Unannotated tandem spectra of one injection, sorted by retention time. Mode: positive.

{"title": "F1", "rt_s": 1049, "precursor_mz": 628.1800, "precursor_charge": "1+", "ms2": [[236.9620,59],[237.9734,25],[238.9796,34],[341.1923,40],[342.1827,7],[354.9795,59],[355.9961,37],[356.9739,92],[373.0594,3],[577.3089,7],[578.8997,100],[595.0258,36],[610.5367,14],[611.1797,31]]}

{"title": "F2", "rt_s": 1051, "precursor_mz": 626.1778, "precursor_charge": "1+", "ms2": [[149.0447,5],[163.0604,3],[221.0842,15],[237.0793,12],[239.0948,4],[266.9987,4],[281.0510,13],[285.0095,8],[299.0615,9],[355.0697,100],[371.0649,3],[400.9843,7],[415.0367,7]]}

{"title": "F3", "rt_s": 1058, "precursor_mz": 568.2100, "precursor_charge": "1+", "ms2": [[237.0010,100],[238.0135,36],[238.9769,65],[311.0181,9],[312.0914,5],[313.0056,10],[373.0589,3],[387.0292,6],[447.1319,8],[461.1111,4],[550.3421,3],[551.3134,5]]}

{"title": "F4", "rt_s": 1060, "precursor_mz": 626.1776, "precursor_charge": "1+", "ms2": [[149.0448,6],[163.0604,7],[221.0843,16],[237.0794,23],[239.0950,5],[266.9987,4],[281.0511,14],[285.0096,7],[299.0616,10],[355.0698,100],[371.0649,7],[400.9842,10],[415.0366,9],[489.0557,4]]}

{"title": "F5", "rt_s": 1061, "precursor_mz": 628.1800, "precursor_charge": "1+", "ms2": [[149.0448,11],[163.0604,11],[221.0844,22],[237.0794,30],[239.0778,11],[281.0510,15],[283.0483,11],[285.0096,10],[299.0626,11],[355.0701,69],[356.0706,44],[357.0677,100],[402.9821,15],[417.0347,11]]}

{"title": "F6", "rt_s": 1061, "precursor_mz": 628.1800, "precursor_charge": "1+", "ms2": [[237.0469,61],[238.0597,25],[239.0295,30],[341.2892,9],[355.0529,55],[356.0286,41],[357.0233,100],[373.0742,3],[578.2156,18],[579.0428,68],[595.0552,28],[610.1876,6],[611.0784,30]]}

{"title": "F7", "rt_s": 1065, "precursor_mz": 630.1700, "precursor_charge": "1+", "ms2": [[236.9447,37],[237.9807,20],[238.9862,49],[271.1843,20],[289.1790,23],[345.2071,100],[355.9803,28],[357.0047,91],[357.9927,45],[359.0082,59],[580.2952,30],[581.1165,66],[597.0579,34],[613.1254,30]]}

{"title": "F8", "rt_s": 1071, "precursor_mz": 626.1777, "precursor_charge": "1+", "ms2": [[149.0448,7],[163.0605,7],[221.0843,16],[237.0793,23],[239.0950,5],[266.9986,4],[281.0510,14],[285.0096,8],[299.0614,10],[355.0698,100],[371.0647,6],[400.9843,8],[415.0367,9],[489.0557,4]]}

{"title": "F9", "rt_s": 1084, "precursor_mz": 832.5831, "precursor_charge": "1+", "ms2": [[184.0136,100],[647.5711,5],[648.5577,14],[649.5049,21],[771.5218,9],[772.4731,68],[773.4660,100],[815.5632,3]]}

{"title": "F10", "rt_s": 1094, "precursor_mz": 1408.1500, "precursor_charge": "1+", "ms2": [[685.6232,3],[686.6253,3],[703.5984,94],[704.5712,100],[705.5633,19],[717.5199,4],[718.5975,4],[886.0334,6],[886.7688,50],[887.6572,65],[888.6038,16]]}

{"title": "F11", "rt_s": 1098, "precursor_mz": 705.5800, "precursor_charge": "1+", "ms2": [[184.0260,100],[185.0031,29],[186.0179,11],[686.5739,5],[687.5336,11]]}

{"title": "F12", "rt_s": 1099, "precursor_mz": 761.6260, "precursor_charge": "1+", "ms2": [[184.0471,100],[462.9041,20],[478.2064,36],[503.1840,14],[520.3959,16],[526.3351,21],[578.3762,29],[609.9949,19],[621.6559,38],[634.0396,36],[702.4417,35],[703.5601,66],[732.4270,25],[743.5848,76]]}

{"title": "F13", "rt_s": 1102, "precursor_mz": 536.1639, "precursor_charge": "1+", "ms2": [[147.0657,14],[149.0449,49],[167.0555,7],[221.0844,14],[223.0638,11],[239.0950,5],[281.0512,100],[299.0617,71],[326.9659,12],[341.0177,16],[344.9765,18],[359.0287,12],[415.0370,57],[503.1076,4]]}

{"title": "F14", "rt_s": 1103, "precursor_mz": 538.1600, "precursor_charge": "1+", "ms2": [[147.0656,22],[149.0448,84],[151.0415,21],[281.0511,88],[282.0514,44],[283.0484,100],[299.0615,61],[300.0621,32],[301.0590,73],[343.0155,20],[346.9738,23],[361.0263,17],[416.0368,17],[417.0345,97]]}

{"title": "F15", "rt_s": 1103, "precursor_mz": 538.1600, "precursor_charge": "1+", "ms2": [[281.0628,9],[282.0998,5],[283.0703,13],[299.0038,3],[504.2357,5],[505.0882,42],[521.0426,100]]}

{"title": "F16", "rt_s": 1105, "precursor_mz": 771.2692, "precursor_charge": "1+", "ms2": [[183.9846,100],[185.0541,8],[711.3534,28],[712.4312,10]]}

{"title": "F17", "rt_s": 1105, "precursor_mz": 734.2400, "ms2": [[183.9799,100],[184.9882,18],[236.9866,4],[237.9871,3],[238.9791,5],[684.9825,77]]}

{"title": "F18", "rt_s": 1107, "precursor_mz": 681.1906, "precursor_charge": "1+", "ms2": [[149.0447,10],[163.0604,28],[181.0711,4],[221.0842,9],[225.0428,6],[237.0793,100],[281.0510,11],[299.0613,8],[311.0977,6],[355.0695,6]]}

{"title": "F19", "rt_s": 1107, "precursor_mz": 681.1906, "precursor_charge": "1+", "ms2": [[162.9459,13],[207.0397,7],[237.0222,100],[311.0737,12],[385.0706,11],[459.1270,10]]}

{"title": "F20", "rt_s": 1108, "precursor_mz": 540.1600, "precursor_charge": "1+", "ms2": [[149.0447,53],[151.0414,38],[281.0510,25],[282.0513,24],[283.0481,100],[284.0482,30],[285.0452,37],[299.0610,21],[301.0588,65],[302.0592,23],[303.0559,29],[417.0337,24],[418.0342,20],[419.0324,62]]}

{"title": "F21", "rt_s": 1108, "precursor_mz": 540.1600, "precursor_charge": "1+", "ms2": [[282.0222,4],[282.9925,13],[284.0306,5],[285.0179,5],[506.1089,4],[507.0506,46],[523.0280,100]]}

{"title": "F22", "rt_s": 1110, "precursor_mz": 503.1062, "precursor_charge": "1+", "ms2": [[147.0656,29],[149.0448,100],[167.0554,13],[221.0842,26],[239.0950,8],[281.0511,86],[299.0616,62],[326.9656,26],[341.0176,22],[344.9763,37],[359.0287,15],[415.0368,52]]}

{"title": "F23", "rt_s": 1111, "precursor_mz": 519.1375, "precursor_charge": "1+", "ms2": [[147.0656,19],[149.0448,66],[167.0550,7],[221.0842,11],[223.0635,6],[225.0417,7],[239.0962,4],[281.0510,100],[299.0617,74],[326.9650,21],[341.0183,14],[344.9752,19],[359.0284,9],[415.0362,24]]}

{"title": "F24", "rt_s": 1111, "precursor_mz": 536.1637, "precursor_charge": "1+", "ms2": [[147.0656,14],[149.0448,49],[167.0554,7],[221.0844,14],[223.0636,11],[239.0951,5],[281.0511,100],[299.0616,70],[326.9656,12],[341.0176,14],[344.9763,16],[359.0284,10],[415.0367,53],[503.1073,4]]}

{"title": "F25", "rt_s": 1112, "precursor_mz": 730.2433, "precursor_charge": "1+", "ms2": [[184.0510,20],[237.0392,14],[679.9184,4],[681.1062,100]]}

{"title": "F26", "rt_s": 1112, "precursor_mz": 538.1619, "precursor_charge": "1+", "ms2": [[281.0292,10],[282.0372,5],[282.9694,14],[300.9979,4],[504.9948,46],[519.9695,6],[521.0246,100]]}

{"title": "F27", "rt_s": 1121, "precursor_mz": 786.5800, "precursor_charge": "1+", "ms2": [[124.9996,5],[184.0732,100],[185.0769,39],[186.0776,38],[187.0811,8],[645.4854,4]]}

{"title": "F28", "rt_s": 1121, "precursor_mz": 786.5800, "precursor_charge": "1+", "ms2": [[184.0246,100],[185.0376,45],[186.0258,39],[187.0306,7],[645.5424,14],[743.4257,25]]}

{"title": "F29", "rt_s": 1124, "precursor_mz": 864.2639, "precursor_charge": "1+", "ms2": [[149.0449,10],[184.0719,11],[221.0862,9],[223.0646,11],[225.0427,16],[237.0791,62],[266.9976,17],[281.0499,31],[285.0099,25],[299.0616,15],[341.0175,37],[355.0697,100],[359.0289,31],[415.0255,9]]}

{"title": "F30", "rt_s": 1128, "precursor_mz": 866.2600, "ms2": [[281.0176,12],[355.1383,69],[356.0991,25],[357.0130,65],[373.0969,16],[430.0928,14],[446.0496,20],[447.0732,14],[503.0271,15],[505.0891,34],[808.5444,29],[816.0913,27],[817.1400,100],[831.0605,40]]}

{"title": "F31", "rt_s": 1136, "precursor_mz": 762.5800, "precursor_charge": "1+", "ms2": [[124.9997,4],[184.0732,100],[185.0768,43],[186.0776,49],[187.0813,10]]}

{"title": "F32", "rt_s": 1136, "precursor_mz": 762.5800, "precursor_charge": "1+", "ms2": [[184.0180,100],[185.0430,48],[186.0464,53],[187.0185,13]]}

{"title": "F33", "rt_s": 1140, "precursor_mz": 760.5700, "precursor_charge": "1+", "ms2": [[184.0239,100],[185.0168,30],[186.0236,12]]}

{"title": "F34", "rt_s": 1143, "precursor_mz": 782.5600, "ms2": [[184.0262,25],[597.5255,4],[598.4702,20],[599.4651,8],[721.6115,14],[722.4684,100],[723.4267,35]]}

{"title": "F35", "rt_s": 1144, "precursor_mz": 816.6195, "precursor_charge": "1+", "ms2": [[114.9553,6],[151.8212,6],[184.0733,100],[197.8164,6],[243.7384,6],[283.8743,6],[354.2409,6],[412.7750,7],[465.5663,6],[502.3300,13],[504.3434,13],[527.3270,6],[716.2568,6],[746.3444,6]]}

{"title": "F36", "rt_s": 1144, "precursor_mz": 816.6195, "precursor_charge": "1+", "ms2": [[184.0466,5],[502.4185,14],[503.3779,8],[504.3436,7],[505.3829,6],[526.3629,7],[527.4101,5],[663.9040,6],[675.0521,51],[675.8596,13],[757.5334,9],[758.4944,100],[759.1476,7],[799.6592,7]]}

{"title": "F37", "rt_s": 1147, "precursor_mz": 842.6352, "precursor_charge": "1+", "ms2": [[184.0053,12],[502.3948,4],[659.4460,7],[782.5665,3],[783.4124,65],[784.4891,100],[785.2151,3],[796.4578,4],[810.6356,8]]}

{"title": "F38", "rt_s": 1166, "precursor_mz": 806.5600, "ms2": [[146.9818,44],[184.0734,3],[601.5194,26],[623.5010,100],[747.4932,64],[806.5666,38]]}

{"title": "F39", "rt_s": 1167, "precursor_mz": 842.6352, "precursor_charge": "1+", "ms2": [[783.5649,12],[784.6611,100],[806.7261,4],[810.6640,12]]}

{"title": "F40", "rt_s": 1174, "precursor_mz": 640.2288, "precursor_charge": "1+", "ms2": [[237.0209,100],[311.0287,15],[355.1010,4],[371.0244,13],[385.0960,6],[459.0592,4]]}

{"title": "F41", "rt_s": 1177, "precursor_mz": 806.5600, "ms2": [[146.9818,42],[184.0732,8],[601.5194,24],[623.5010,100],[747.4933,61],[806.5668,37]]}

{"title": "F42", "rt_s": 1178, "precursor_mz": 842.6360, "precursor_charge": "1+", "ms2": [[184.0459,9],[659.4874,4],[782.6378,14],[783.5066,46],[784.5250,100],[785.1949,4],[824.6398,3]]}

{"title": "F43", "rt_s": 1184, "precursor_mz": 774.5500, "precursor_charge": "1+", "ms2": [[91.0540,4],[93.0695,4],[119.0855,3],[124.9997,4],[131.0854,3],[184.0733,100],[185.0769,17],[186.0778,5],[292.3000,7],[385.2737,39],[390.2772,10]]}

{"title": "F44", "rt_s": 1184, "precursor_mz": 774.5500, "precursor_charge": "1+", "ms2": [[184.0045,10],[385.2428,34],[390.2092,100],[633.4662,4],[756.4874,12]]}

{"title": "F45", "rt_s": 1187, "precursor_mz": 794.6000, "ms2": [[184.0367,100],[185.0322,18],[186.0038,4],[526.2798,4],[527.3052,9],[611.5068,11],[735.4788,50]]}

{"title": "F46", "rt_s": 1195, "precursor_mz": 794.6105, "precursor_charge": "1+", "ms2": [[184.0411,72],[611.4783,26],[734.6904,8],[735.4611,100]]}

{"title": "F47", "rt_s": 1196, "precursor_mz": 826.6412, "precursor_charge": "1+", "ms2": [[184.1566,46],[589.4361,13],[603.4895,19],[643.2505,15],[685.4886,11],[707.4889,11],[741.5894,25],[765.4354,18],[766.9305,50],[767.5856,100],[768.5858,79],[794.5516,71],[796.6784,14],[808.5698,27]]}

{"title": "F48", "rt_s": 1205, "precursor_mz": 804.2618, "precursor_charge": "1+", "ms2": [[237.0616,27],[533.0491,5],[754.3139,12],[755.1622,100]]}

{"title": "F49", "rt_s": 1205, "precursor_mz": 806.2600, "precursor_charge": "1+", "ms2": [[237.0792,100],[238.0797,27],[239.0757,27],[311.0980,6],[623.5012,3]]}

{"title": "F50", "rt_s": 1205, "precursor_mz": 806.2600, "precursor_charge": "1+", "ms2": [[236.9799,17],[237.9919,7],[239.0128,6],[535.0584,3],[747.4150,7],[756.2098,19],[757.0900,100]]}

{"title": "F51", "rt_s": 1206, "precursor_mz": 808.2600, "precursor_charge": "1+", "ms2": [[146.9817,7],[163.0604,3],[184.0731,43],[237.0793,100],[238.0798,48],[239.0758,66],[240.0768,14],[241.0730,5],[311.0984,5],[313.0951,6],[624.5026,11]]}

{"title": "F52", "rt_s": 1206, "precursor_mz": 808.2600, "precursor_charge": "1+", "ms2": [[237.0865,10],[238.0662,5],[239.0386,9],[748.5607,12],[749.5822,4],[757.2968,4],[758.3885,22],[759.1623,100]]}

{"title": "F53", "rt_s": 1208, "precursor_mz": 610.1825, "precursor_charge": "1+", "ms2": [[147.0657,4],[149.0449,15],[221.0845,31],[239.0952,10],[266.9991,10],[281.0513,20],[285.0098,20],[299.0619,14],[344.9770,3],[355.0701,100],[400.9847,16],[415.0370,11],[418.9953,5]]}

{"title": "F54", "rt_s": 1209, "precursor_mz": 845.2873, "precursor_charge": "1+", "ms2": [[184.0689,15],[464.4135,10],[661.6482,7],[662.6416,8],[673.5292,7],[756.6824,13],[784.4916,14],[785.4993,100],[786.6035,35],[808.6110,8],[809.6119,7],[827.7886,6],[832.5059,13],[833.6757,10]]}

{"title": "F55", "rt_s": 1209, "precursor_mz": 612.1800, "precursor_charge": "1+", "ms2": [[149.0449,28],[221.0844,42],[222.0849,13],[223.0807,17],[239.0952,14],[281.0513,21],[283.0485,16],[285.0098,28],[287.0067,19],[299.0616,16],[355.0701,66],[356.0706,46],[357.0677,100],[402.9826,22]]}

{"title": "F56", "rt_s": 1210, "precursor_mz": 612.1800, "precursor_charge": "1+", "ms2": [[221.0907,5],[281.0558,6],[283.0745,5],[355.1147,80],[356.1011,72],[357.0721,100],[371.0921,4],[372.1003,4],[373.1683,5],[579.1185,7],[595.1229,3]]}

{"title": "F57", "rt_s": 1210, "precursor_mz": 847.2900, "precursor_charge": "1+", "ms2": [[183.8849,23],[464.3382,22],[553.6119,25],[591.3533,20],[663.4485,17],[704.3912,25],[720.1213,17],[786.7018,16],[787.4107,100],[788.4005,45],[797.5007,21],[800.5472,20],[810.6993,62],[837.7017,16]]}

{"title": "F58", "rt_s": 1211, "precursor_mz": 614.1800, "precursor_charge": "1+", "ms2": [[149.0448,20],[221.0843,23],[222.0848,13],[223.0806,26],[283.0484,19],[287.0065,24],[301.0587,15],[355.0698,21],[356.0704,31],[357.0674,100],[358.0678,48],[359.0652,65],[402.9817,12],[404.9796,13]]}

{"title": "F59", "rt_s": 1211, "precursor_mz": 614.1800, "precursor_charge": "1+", "ms2": [[221.0527,3],[223.0829,5],[283.1204,5],[355.0758,19],[356.1016,27],[357.0843,100],[358.0612,47],[359.0360,63],[373.1293,5],[375.0898,4],[581.0801,9],[597.2496,4]]}

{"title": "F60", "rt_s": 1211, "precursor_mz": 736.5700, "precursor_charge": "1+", "ms2": [[124.9997,3],[184.0732,100],[185.0768,25],[186.0775,11]]}

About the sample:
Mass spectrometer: LTQ Velos ETD
Study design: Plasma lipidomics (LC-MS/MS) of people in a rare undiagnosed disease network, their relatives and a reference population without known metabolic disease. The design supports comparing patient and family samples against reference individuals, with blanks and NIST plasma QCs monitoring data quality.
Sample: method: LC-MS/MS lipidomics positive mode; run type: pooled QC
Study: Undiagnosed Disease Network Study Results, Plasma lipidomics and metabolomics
